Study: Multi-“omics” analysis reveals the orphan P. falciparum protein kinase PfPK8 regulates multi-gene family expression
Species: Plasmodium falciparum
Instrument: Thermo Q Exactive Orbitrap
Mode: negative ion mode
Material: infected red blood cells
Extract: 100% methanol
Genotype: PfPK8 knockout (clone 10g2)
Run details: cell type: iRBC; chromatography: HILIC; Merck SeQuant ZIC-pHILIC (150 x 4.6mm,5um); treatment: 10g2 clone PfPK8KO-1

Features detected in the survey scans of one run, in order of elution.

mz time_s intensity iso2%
714.475 487 1.2e5 -
112.994 490 1.6e5 -
200.088 490 6.8e4 -
535.289 491 1.3e5 37
401.183 492 1.4e5 -
132.013 492 9.6e4 -
150.056 492 6.0e4 -
599.306 492 5.6e4 -
164.035 493 2.9e5 -
529.241 494 1.2e5 -
260.104 494 1.2e5 -
144.067 495 1.9e5 -
112.997 496 8.1e4 -
144.976 496 7.7e4 -
249.055 497 2.1e5 -
112.977 497 1.6e5 -
714.475 497 1.0e5 -
218.123 497 9.1e4 -
306.077 497 5.9e4 -
665.327 498 1.1e5 -
264.117 498 9.6e4 -
160.949 500 7.8e4 -
597.386 501 8.0e4 -
169.098 502 1.7e5 -
416.187 503 2.2e5 -
864.570 503 1.1e5 -
701.513 503 6.8e4 -
165.040 503 5.5e4 -
437.167 503 5.2e4 -
400.253 504 5.1e4 -
112.994 505 1.9e5 -
332.147 505 1.0e5 -
298.190 505 8.9e4 -
382.173 507 2.2e5 -
100.986 508 2.1e5 -
116.960 508 1.2e5 -
375.188 508 5.8e4 -
143.083 509 2.6e5 -
214.833 510 5.6e4 -
389.205 510 5.5e4 -
181.072 511 9.2e4 -
112.998 511 7.2e4 -
112.977 512 1.9e5 -
130.051 515 2.0e5 -
218.104 515 1.2e5 -
244.130 515 9.6e4 -
116.929 515 6.4e4 -
112.973 515 5.5e4 -
212.835 515 4.9e4 -
257.151 516 2.0e5 -
112.979 516 1.2e5 -
215.129 520 7.4e4 -
623.272 521 6.8e4 -
255.089 522 2.6e5 -
112.979 522 1.2e5 -
275.047 523 2.1e5 -
112.994 523 1.7e5 -
87.045 523 7.9e4 -
98.967 523 5.4e4 -
613.231 523 5.3e4 -
131.091 524 1.0e5 -
88.040 524 7.5e4 -
299.066 525 6.6e4 -
519.154 525 5.2e4 -
213.125 526 2.1e5 -
624.337 526 6.8e4 -
186.056 527 5.8e4 -
385.173 528 7.4e4 -
424.220 528 5.0e4 -
917.600 529 2.2e5 -
607.350 529 7.6e4 -
757.253 529 5.9e4 -
89.017 530 2.1e5 -
515.144 530 5.7e4 -
101.736 531 5.3e4 -
298.691 531 5.0e4 -
448.180 532 2.2e5 -
319.037 532 6.3e4 -
260.077 533 9.5e4 -
692.432 533 6.6e4 -
620.273 534 8.0e4 -
335.069 534 6.9e4 -
237.144 534 6.2e4 -
463.259 534 5.2e4 -
579.245 536 2.2e5 -
147.030 536 5.3e4 -
916.600 537 5.0e5 -
341.147 537 3.1e5 -
514.149 537 8.1e4 -
103.015 537 7.2e4 -
269.212 537 5.0e4 -
498.175 538 2.2e5 -
654.286 538 1.1e5 -
736.274 538 9.8e4 -
317.126 538 5.9e4 -
89.018 539 3.0e5 -
119.035 539 5.0e4 -
513.146 539 3.5e5 -
499.170 539 1.0e5 -
267.066 539 7.1e4 -
